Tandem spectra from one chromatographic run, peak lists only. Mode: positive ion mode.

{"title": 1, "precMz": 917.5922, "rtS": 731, "mzs": [503.4755, 504.4704, 521.4891, 547.4899, 552.5200, 565.4976, 566.5032, 579.5231, 580.5267, 606.5201, 607.5281, 608.5276, 608.6820, 609.5328, 639.5703, 640.5731, 777.8865, 799.9197, 885.9514, 886.9620, 887.9553, 916.0662], "intensities": [23, 29, 20, 20, 58, 40, 34, 76, 82, 57, 88, 19, 19, 21, 100, 42, 23, 30, 32, 20, 23, 75]}

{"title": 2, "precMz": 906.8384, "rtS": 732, "mzs": [99.0910, 114.0112, 191.1712, 227.0552, 245.2281, 363.0942, 431.1080, 497.5358, 498.5293, 519.5327, 578.5619, 623.6588, 635.1579, 637.6949, 656.8195, 703.1858, 775.8832, 776.8822, 777.8822, 904.0555, 905.0200, 905.0679], "intensities": [4, 5, 5, 22, 4, 5, 4, 16, 6, 9, 4, 4, 9, 6, 4, 5, 100, 29, 4, 9, 6, 13]}

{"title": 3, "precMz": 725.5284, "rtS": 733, "mzs": [685.7462, 686.7494, 687.7488, 688.7496], "intensities": [100, 45, 14, 2]}

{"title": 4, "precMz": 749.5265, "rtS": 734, "mzs": [146.1837, 227.0503, 243.2913, 337.0879, 469.4904, 470.4920, 494.7953, 522.8323, 531.0712, 592.7730, 651.4556, 685.7457, 685.7970, 686.7482, 709.7026, 710.7067, 711.7021, 712.7025, 745.1553, 746.9377, 747.1841, 747.8367], "intensities": [9, 15, 6, 10, 30, 7, 9, 7, 6, 6, 7, 8, 7, 6, 100, 42, 45, 9, 6, 9, 35, 9]}

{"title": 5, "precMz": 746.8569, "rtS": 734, "mzs": [214.9038, 227.0542, 228.2667, 272.3116, 313.3495, 393.3965, 469.4926, 470.4941, 494.7925, 495.7922, 521.5508, 521.8241, 522.5566, 522.8400, 555.4561, 585.7180, 664.7712, 674.2156, 709.7006, 710.7039, 711.7076, 744.8237], "intensities": [9, 10, 14, 11, 13, 10, 28, 11, 18, 11, 21, 10, 23, 11, 10, 9, 13, 9, 100, 47, 37, 14]}

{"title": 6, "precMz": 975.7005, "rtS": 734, "mzs": [227.0560, 351.2701, 363.0918, 431.1090, 494.7796, 497.5285, 519.5212, 559.5425, 637.6965, 703.1855, 775.8843, 776.8864, 777.8945, 797.8741, 843.9059, 933.9156, 934.9064, 935.9324, 940.1425, 941.1603, 972.2066, 974.1214], "intensities": [13, 9, 20, 14, 11, 14, 13, 11, 17, 11, 100, 38, 10, 10, 11, 24, 18, 9, 15, 14, 10, 26]}

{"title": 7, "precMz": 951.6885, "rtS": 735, "mzs": [159.0016, 169.0018, 200.9949, 227.0061, 290.1923, 363.0248, 396.3055, 407.3712, 496.3994, 522.4575, 538.4944, 668.5475, 716.7450, 748.6864, 775.7037, 815.0671, 815.6752, 818.1266, 879.6395, 881.9488, 933.4575, 949.9011], "intensities": [63, 62, 69, 70, 77, 81, 59, 62, 62, 66, 62, 59, 65, 70, 81, 66, 59, 61, 65, 59, 70, 100]}

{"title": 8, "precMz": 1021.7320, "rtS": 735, "mzs": [227.0086, 303.2381, 352.9750, 359.2695, 359.3411, 361.3148, 363.0124, 494.6743, 500.9456, 522.7187, 580.5076, 608.9102, 621.5412, 749.6971, 750.6901, 775.7107, 776.7045, 940.0964, 1004.8195, 1017.0184, 1017.9805, 1019.8821], "intensities": [73, 53, 40, 47, 39, 46, 74, 43, 56, 40, 50, 41, 45, 100, 57, 46, 70, 42, 40, 50, 48, 45]}

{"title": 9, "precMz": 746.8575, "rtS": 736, "mzs": [211.2538, 227.0061, 234.2403, 272.2571, 284.1190, 285.3095, 337.3741, 363.3623, 371.4565, 375.8108, 431.0126, 469.3824, 470.4044, 494.6807, 497.3886, 521.4272, 548.5992, 574.6729, 709.5422, 710.5483, 711.5463, 745.1893], "intensities": [19, 13, 13, 16, 13, 12, 13, 14, 14, 14, 13, 16, 17, 30, 13, 19, 12, 16, 100, 42, 46, 12]}

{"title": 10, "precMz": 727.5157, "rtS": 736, "mzs": [685.5936, 686.5957, 687.5998, 688.5989], "intensities": [100, 43, 11, 3]}

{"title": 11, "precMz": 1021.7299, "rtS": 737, "mzs": [158.9642, 226.9529, 316.1275, 355.2132, 362.2493, 363.1573, 371.2344, 449.3570, 466.5420, 502.3162, 557.2193, 559.3632, 749.5167, 750.5186, 816.5764, 822.6489, 857.8422, 942.1301, 951.6780, 981.5925, 1017.7164, 1021.7192], "intensities": [7, 9, 5, 5, 7, 5, 6, 6, 6, 5, 6, 6, 6, 5, 8, 5, 5, 5, 5, 5, 8, 100]}

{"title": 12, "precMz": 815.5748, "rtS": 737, "mzs": [150.1288, 226.9541, 307.1494, 325.2278, 371.1758, 469.2760, 518.3520, 541.2898, 559.5091, 592.8098, 748.5118, 749.5195, 750.5284, 751.5322, 811.4527, 811.5661, 811.6581, 812.4675, 812.5815, 812.7191, 813.5513, 815.5645], "intensities": [17, 11, 14, 12, 17, 32, 12, 14, 13, 11, 17, 21, 19, 11, 20, 12, 15, 54, 16, 14, 20, 100]}

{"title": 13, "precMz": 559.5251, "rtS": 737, "mzs": [124.0781, 163.1205, 250.1380, 262.1848, 285.1458, 294.2881, 301.2981, 352.8991, 353.0527, 422.8922, 425.1519, 432.2917, 503.0345, 518.4448, 518.5127, 521.3711, 556.4680, 556.5134, 556.5650, 557.3602, 557.5575, 559.5205], "intensities": [7, 6, 6, 7, 5, 7, 6, 5, 9, 6, 5, 6, 6, 6, 5, 6, 5, 7, 8, 5, 4, 100]}

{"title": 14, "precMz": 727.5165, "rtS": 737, "mzs": [685.4380, 686.2151, 686.4399, 687.4451, 688.4501, 725.5098], "intensities": [100, 2, 54, 12, 4, 2]}

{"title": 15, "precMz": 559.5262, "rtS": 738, "mzs": [136.0869, 226.9578, 282.2853, 319.1842, 337.0308, 338.6583, 422.8845, 425.1298, 425.1637, 425.8984, 459.4087, 474.4440, 516.4979, 521.4978, 522.8801, 525.3810, 526.3209, 556.5338, 557.2751, 557.5137, 557.8624, 559.5180], "intensities": [3, 3, 3, 2, 2, 3, 3, 3, 4, 3, 3, 3, 3, 3, 3, 4, 3, 3, 3, 3, 3, 100]}

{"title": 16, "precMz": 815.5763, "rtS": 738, "mzs": [150.1304, 151.1279, 200.9633, 203.0504, 310.3132, 353.2692, 362.9320, 430.9131, 469.2834, 470.2838, 669.4661, 685.4587, 749.5260, 778.5073, 785.4905, 811.4557, 812.4675, 812.6488, 812.7297, 813.4637, 813.5582, 815.5657], "intensities": [20, 13, 10, 12, 10, 12, 10, 13, 26, 16, 10, 10, 24, 10, 11, 43, 34, 16, 10, 18, 22, 100]}

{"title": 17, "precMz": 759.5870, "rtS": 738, "mzs": [226.9558, 227.9534, 278.2227, 315.2787, 379.3055, 385.1836, 438.8693, 488.8940, 494.5680, 521.3069, 554.7695, 633.3213, 638.4191, 690.4407, 694.3436, 694.4275, 756.5294, 756.8741, 757.0315, 757.5349, 757.6635, 758.0392], "intensities": [8, 7, 5, 6, 5, 5, 5, 7, 5, 6, 5, 5, 5, 6, 5, 6, 62, 5, 100, 45, 7, 7]}

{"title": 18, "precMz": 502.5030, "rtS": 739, "mzs": [158.9641, 226.9554, 226.9870, 227.9573, 301.0802, 333.2025, 355.1754, 362.9234, 387.6556, 437.2326, 438.2484, 439.1486, 457.2830, 471.2292, 487.3817, 498.9810, 500.0528, 500.3722, 500.5200, 502.4997], "intensities": [5, 9, 7, 7, 5, 5, 5, 5, 5, 5, 7, 6, 5, 5, 6, 5, 5, 5, 24, 100]}

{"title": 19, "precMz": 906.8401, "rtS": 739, "mzs": [226.9530, 251.1111, 362.9276, 430.9158, 522.5954, 566.8828, 583.2699, 634.8809, 702.8550, 770.8513, 775.5335, 775.6198, 776.5356, 777.5266, 797.4980, 835.6369, 838.8358, 903.5560, 903.6548, 904.5692, 904.6578, 904.9484], "intensities": [39, 9, 26, 45, 9, 12, 10, 10, 19, 28, 100, 12, 29, 10, 7, 7, 9, 10, 8, 8, 14, 7]}

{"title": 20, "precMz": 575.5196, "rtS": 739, "mzs": [129.9915, 290.1468, 319.2446, 320.1839, 323.0243, 358.1553, 368.7650, 371.1535, 434.0638, 476.4963, 492.5506, 503.2527, 509.1441, 554.9992, 561.0015, 561.8926, 572.5266, 572.5757, 573.3424, 573.3894, 573.5864, 575.5137], "intensities": [10, 6, 6, 6, 6, 7, 7, 11, 7, 6, 5, 7, 6, 6, 7, 6, 6, 10, 6, 8, 10, 100]}

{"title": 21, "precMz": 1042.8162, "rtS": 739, "mzs": [226.9551, 227.9575, 300.0764, 362.9305, 430.9168, 430.9891, 498.8990, 522.5988, 566.8989, 702.8571, 726.4003, 770.8474, 775.5333, 776.5358, 777.5355, 795.8749, 801.5460, 838.8187, 839.4952, 906.8221, 1001.4887, 1040.7576], "intensities": [23, 10, 10, 22, 29, 10, 15, 23, 15, 10, 10, 12, 100, 26, 20, 12, 12, 11, 10, 16, 14, 19]}

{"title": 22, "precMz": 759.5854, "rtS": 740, "mzs": [226.9529, 263.1327, 336.9396, 369.2280, 501.3799, 522.5952, 551.3398, 552.3261, 582.8714, 621.4268, 642.4680, 744.9715, 755.5511, 756.5293, 756.6055, 756.6390, 756.7114, 757.0301, 757.1166, 757.5347, 758.0317, 759.5768], "intensities": [6, 4, 5, 4, 4, 11, 4, 4, 5, 7, 4, 5, 4, 63, 8, 7, 5, 100, 5, 41, 22, 66]}

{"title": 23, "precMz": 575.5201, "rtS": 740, "mzs": [162.9781, 200.9606, 257.0358, 260.0240, 308.2068, 309.3327, 352.2566, 353.1833, 371.1579, 375.1782, 439.1572, 480.4993, 492.5527, 508.1481, 512.3326, 512.4813, 549.0016, 557.0452, 572.5785, 573.4045, 573.5891, 575.5137], "intensities": [5, 5, 5, 5, 5, 6, 6, 5, 7, 5, 8, 6, 5, 5, 6, 5, 5, 5, 7, 13, 5, 100]}

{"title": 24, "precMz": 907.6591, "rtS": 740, "mzs": [226.9529, 249.1614, 294.9398, 494.5699, 497.3062, 498.9037, 519.2858, 522.5916, 635.8702, 702.8608, 770.8483, 775.5315, 776.5398, 777.5361, 784.0193, 837.4831, 841.4945, 903.6622, 904.6618, 905.6116, 905.6556, 907.6484], "intensities": [32, 5, 8, 6, 17, 7, 6, 6, 5, 6, 7, 67, 43, 6, 5, 5, 7, 5, 9, 5, 5, 100]}

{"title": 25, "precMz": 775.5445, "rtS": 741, "mzs": [118.1242, 129.0558, 185.0466, 203.0525, 226.9527, 239.2390, 243.0823, 257.2448, 313.2739, 335.2554, 430.9150, 475.3211, 494.5716, 497.3082, 498.3107, 499.3152, 519.2949, 519.3477, 520.2994, 523.5963, 637.4066, 773.5882], "intensities": [4, 6, 6, 11, 8, 8, 9, 6, 22, 6, 5, 11, 8, 100, 33, 6, 57, 5, 20, 6, 5, 8]}

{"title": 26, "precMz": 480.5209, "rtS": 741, "mzs": [117.1099, 186.1820, 214.2523, 221.1041, 226.9623, 228.2346, 243.9417, 256.2636, 256.3050, 257.2676, 284.2933, 300.8271, 345.1582, 366.9093, 408.4466, 436.5073, 465.1268, 477.3679, 478.3118, 478.5260, 478.7427, 478.7819], "intensities": [24, 23, 26, 34, 29, 28, 27, 100, 28, 34, 31, 32, 27, 22, 23, 28, 23, 26, 24, 22, 22, 25]}

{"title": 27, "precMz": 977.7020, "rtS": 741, "mzs": [226.9518, 317.1812, 362.9332, 430.9158, 466.5306, 494.5659, 495.5666, 497.3094, 502.4977, 559.2803, 637.4022, 702.8651, 775.5337, 776.5341, 777.5255, 778.5283, 933.4817, 934.4971, 939.7125, 973.6745, 974.7024, 975.6832], "intensities": [28, 10, 9, 20, 14, 43, 29, 9, 18, 9, 11, 26, 100, 29, 20, 9, 16, 9, 9, 21, 15, 27]}

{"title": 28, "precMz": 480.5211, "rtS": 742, "mzs": [184.2081, 228.2284, 229.2462, 242.2821, 256.2655, 257.2728, 277.1739, 284.3029, 285.3024, 286.3351, 315.1645, 337.0698, 340.3583, 371.1599, 386.7224, 411.9972, 413.0965, 424.7849, 426.9365, 450.2411, 477.5133, 478.5186], "intensities": [19, 29, 19, 19, 100, 44, 16, 16, 15, 25, 21, 15, 15, 15, 17, 22, 15, 17, 17, 22, 21, 39]}

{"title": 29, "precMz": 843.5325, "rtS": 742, "mzs": [226.9503, 357.3825, 362.9247, 497.3047, 498.3066, 519.2978, 520.2923, 537.2988, 600.1841, 637.4072, 638.4142, 775.3690, 775.5312, 775.6350, 776.5379, 777.5422, 797.5049, 798.5109, 839.4799, 840.4998, 841.4912, 841.6310], "intensities": [4, 4, 4, 13, 6, 6, 7, 4, 3, 3, 4, 4, 100, 4, 34, 11, 5, 6, 4, 6, 6, 8]}

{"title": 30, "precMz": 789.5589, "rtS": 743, "mzs": [122.0995, 123.0887, 176.9409, 190.0656, 216.9256, 226.9523, 259.0805, 382.2706, 383.1386, 430.9008, 447.9093, 497.3072, 511.3191, 533.3011, 663.5306, 756.5272, 757.0322, 757.5221, 758.4379, 785.4263, 785.5468, 786.5190], "intensities": [39, 74, 44, 41, 43, 70, 39, 42, 39, 43, 43, 65, 54, 42, 43, 83, 52, 100, 52, 42, 61, 48]}

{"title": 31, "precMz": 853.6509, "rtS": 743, "mzs": [186.0925, 191.1614, 226.9577, 317.2096, 347.1797, 357.2509, 366.2998, 371.1714, 407.2010, 451.3818, 494.5628, 498.9259, 516.3965, 565.1309, 566.9213, 602.5165, 753.5632, 789.5521, 790.5534, 811.4689, 816.8115, 851.6136], "intensities": [19, 18, 40, 19, 22, 22, 20, 20, 27, 19, 26, 23, 19, 25, 21, 20, 20, 100, 57, 24, 22, 43]}

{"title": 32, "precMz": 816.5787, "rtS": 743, "mzs": [141.8233, 151.1298, 158.9585, 226.9527, 257.0475, 315.1115, 344.1498, 403.3195, 488.9055, 540.8846, 559.5272, 587.3420, 650.4132, 651.0680, 670.1796, 686.4305, 731.4315, 751.5526, 811.3726, 813.4668, 813.7454, 814.5909], "intensities": [51, 52, 100, 79, 58, 60, 54, 52, 56, 51, 61, 75, 57, 51, 61, 70, 58, 70, 57, 91, 57, 58]}

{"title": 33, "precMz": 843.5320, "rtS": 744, "mzs": [113.1332, 200.9578, 226.9538, 283.2704, 311.2885, 430.9188, 497.3072, 498.3109, 519.2971, 520.2939, 559.5266, 566.8941, 775.5313, 776.5385, 777.5401, 797.5388, 798.5016, 839.4998, 840.5070, 840.8394, 841.5233, 841.6441], "intensities": [6, 6, 12, 5, 7, 12, 15, 10, 10, 8, 7, 5, 100, 55, 18, 7, 7, 9, 5, 6, 6, 14]}

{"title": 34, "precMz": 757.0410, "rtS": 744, "mzs": [98.0707, 216.9235, 217.1111, 226.9497, 243.2095, 370.2457, 372.4198, 432.9164, 488.9074, 618.5450, 624.8542, 685.4394, 686.4526, 687.4401, 711.3594, 713.3832, 719.6965, 753.4562, 753.6328, 754.4731, 754.5294, 755.4525], "intensities": [55, 55, 66, 100, 56, 61, 61, 59, 61, 56, 64, 61, 90, 53, 75, 62, 63, 84, 69, 55, 74, 57]}

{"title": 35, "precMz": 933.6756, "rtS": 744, "mzs": [137.1358, 194.0925, 207.0996, 226.9553, 277.1777, 294.9406, 309.2802, 362.9216, 396.2672, 463.2339, 466.5427, 467.5292, 488.8898, 503.2546, 559.5652, 578.2974, 664.4457, 665.4640, 724.4338, 745.4853, 801.5604, 933.6622], "intensities": [4, 5, 4, 12, 5, 4, 10, 8, 5, 4, 6, 5, 4, 6, 5, 5, 7, 6, 4, 4, 4, 100]}

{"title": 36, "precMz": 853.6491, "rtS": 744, "mzs": [140.1464, 200.9578, 226.7953, 226.9515, 228.1818, 349.2786, 363.1358, 421.2465, 427.1191, 477.4177, 497.2981, 511.3322, 519.3074, 540.8960, 550.6906, 719.7178, 719.9581, 786.5674, 789.5486, 790.5504, 811.5345, 851.6180], "intensities": [13, 21, 16, 59, 14, 15, 13, 14, 14, 14, 14, 23, 19, 16, 15, 14, 14, 15, 100, 32, 24, 43]}

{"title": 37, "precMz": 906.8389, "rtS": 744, "mzs": [226.9527, 226.9841, 241.1746, 294.9393, 362.9319, 430.3987, 430.9143, 431.9275, 498.9031, 566.8865, 634.8723, 770.8569, 771.8593, 775.5334, 776.5460, 776.7542, 837.4622, 839.4985, 872.8235, 903.5615, 903.6548, 904.6302], "intensities": [29, 9, 9, 14, 20, 10, 60, 9, 18, 11, 18, 37, 9, 100, 27, 10, 13, 11, 11, 9, 26, 12]}

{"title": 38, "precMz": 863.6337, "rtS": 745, "mzs": [115.1122, 177.1614, 193.1181, 226.9569, 292.2318, 391.2214, 399.0091, 420.8833, 516.4531, 522.5893, 522.6393, 527.4028, 725.5217, 778.5245, 792.5806, 793.5576, 797.6841, 834.9302, 859.6371, 859.6905, 861.4973, 863.6214], "intensities": [4, 4, 4, 7, 4, 4, 4, 4, 4, 4, 4, 8, 5, 4, 6, 5, 4, 4, 4, 7, 4, 100]}

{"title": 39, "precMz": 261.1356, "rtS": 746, "mzs": [108.9545, 131.9614, 147.0489, 149.9610, 178.9909, 181.0064, 206.0844, 233.1106, 259.2802, 259.3122, 261.1330], "intensities": [11, 9, 11, 15, 10, 10, 9, 8, 7, 8, 100]}

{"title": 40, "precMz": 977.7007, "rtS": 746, "mzs": [158.9655, 226.9537, 227.9535, 294.9471, 430.9138, 494.5669, 495.5696, 496.5682, 502.4969, 522.5980, 566.8895, 634.9102, 702.9907, 770.8559, 775.5395, 776.5420, 838.8425, 840.5071, 939.7145, 974.7018, 975.6937, 977.6909], "intensities": [20, 63, 17, 14, 14, 100, 49, 24, 18, 15, 16, 15, 13, 16, 32, 29, 24, 19, 16, 23, 24, 31]}

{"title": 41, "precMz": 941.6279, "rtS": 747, "mzs": [226.9532, 277.1422, 278.2127, 362.9265, 464.4810, 466.5339, 467.5424, 468.5725, 498.9146, 514.2427, 566.8922, 629.2361, 659.3609, 685.4463, 702.8562, 839.3342, 872.6321, 937.5558, 938.6941, 939.5584, 939.7082, 941.6168], "intensities": [36, 14, 9, 9, 9, 63, 33, 10, 11, 11, 13, 13, 9, 10, 10, 13, 10, 9, 12, 25, 15, 100]}

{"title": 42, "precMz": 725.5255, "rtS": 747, "mzs": [469.2765, 497.3153, 685.4370, 686.4399, 687.4434, 725.5174], "intensities": [6, 3, 100, 43, 11, 22]}

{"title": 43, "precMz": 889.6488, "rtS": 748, "mzs": [211.1541, 226.9527, 286.9093, 287.1756, 346.9516, 379.2092, 450.9277, 494.5626, 521.5941, 545.3345, 620.4189, 654.4673, 686.1060, 725.5186, 752.5474, 752.6115, 871.5695, 886.5690, 887.4919, 887.5800, 887.6519, 889.6403], "intensities": [7, 20, 9, 8, 7, 12, 7, 8, 7, 7, 12, 8, 9, 13, 9, 11, 9, 9, 7, 8, 10, 100]}

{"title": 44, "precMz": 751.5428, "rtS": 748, "mzs": [247.2513, 285.2419, 452.8734, 469.2804, 470.2932, 494.5643, 496.5506, 523.3286, 680.4418, 685.4357, 686.4354, 709.3864, 710.3799, 711.3828, 712.2594, 712.3939, 713.3907, 747.8480, 748.5089, 749.5284, 749.6121, 751.5345], "intensities": [7, 7, 8, 16, 19, 12, 9, 8, 8, 15, 14, 52, 39, 33, 8, 20, 11, 21, 11, 19, 10, 100]}

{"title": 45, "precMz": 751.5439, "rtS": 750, "mzs": [146.1212, 201.0732, 203.0531, 265.2488, 286.2484, 466.5331, 469.2778, 470.2780, 475.3196, 495.3116, 496.5732, 523.3250, 525.3350, 685.4408, 709.3779, 710.3853, 711.3785, 712.3955, 747.8474, 748.8494, 749.5145, 751.5329], "intensities": [3, 3, 5, 4, 3, 3, 15, 9, 3, 3, 4, 9, 4, 4, 14, 14, 8, 5, 5, 4, 8, 100]}

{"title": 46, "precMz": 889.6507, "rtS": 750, "mzs": [158.9866, 226.9532, 227.9562, 321.3454, 421.3318, 483.1909, 621.4095, 669.9755, 704.3990, 704.8532, 725.5085, 750.9949, 751.5344, 752.5371, 753.5093, 753.5491, 774.5216, 810.8253, 841.5079, 886.6016, 887.6434, 889.6393], "intensities": [4, 9, 4, 4, 4, 5, 4, 4, 4, 6, 8, 4, 24, 8, 4, 6, 4, 4, 4, 4, 4, 100]}

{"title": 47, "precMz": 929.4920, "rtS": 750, "mzs": [158.9688, 226.9536, 299.0636, 362.9258, 466.5348, 469.2773, 498.3053, 509.2671, 510.2688, 537.3068, 724.8240, 725.5176, 726.5229, 727.5279, 747.5035, 748.4946, 793.4902, 883.4697, 884.4810, 885.4827, 927.7410, 929.4938], "intensities": [11, 9, 7, 8, 9, 13, 7, 9, 7, 13, 6, 100, 43, 25, 13, 7, 7, 31, 11, 7, 8, 7]}

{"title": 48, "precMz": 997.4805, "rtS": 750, "mzs": [216.9262, 226.9548, 388.1923, 420.8949, 466.5344, 469.2815, 494.5601, 522.5963, 523.6011, 537.3076, 665.4559, 725.5183, 726.5199, 727.5192, 747.4971, 748.4985, 752.5557, 815.4901, 951.4604, 952.4726, 994.6249, 995.6412], "intensities": [11, 30, 11, 11, 17, 20, 16, 76, 25, 13, 13, 98, 100, 24, 15, 14, 12, 17, 32, 28, 21, 13]}

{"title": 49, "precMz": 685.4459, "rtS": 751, "mzs": [158.9711, 226.9534, 297.0511, 332.1869, 362.9280, 384.1465, 466.5388, 479.1164, 495.2828, 499.3875, 597.3309, 615.5292, 618.5481, 620.4035, 620.5947, 642.4960, 669.1915, 682.6202, 683.4494, 683.5067, 683.6003, 685.4450], "intensities": [2, 2, 1, 2, 1, 1, 1, 1, 2, 2, 1, 2, 2, 2, 1, 2, 1, 1, 5, 1, 2, 100]}

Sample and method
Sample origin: Cyanobacteria
Instrument: maXis
Preparation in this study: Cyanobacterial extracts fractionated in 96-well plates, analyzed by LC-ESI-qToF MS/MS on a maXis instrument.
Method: LC-ESI-qToF MS/MS, maXis
Project: Cyanobacteria
Accession: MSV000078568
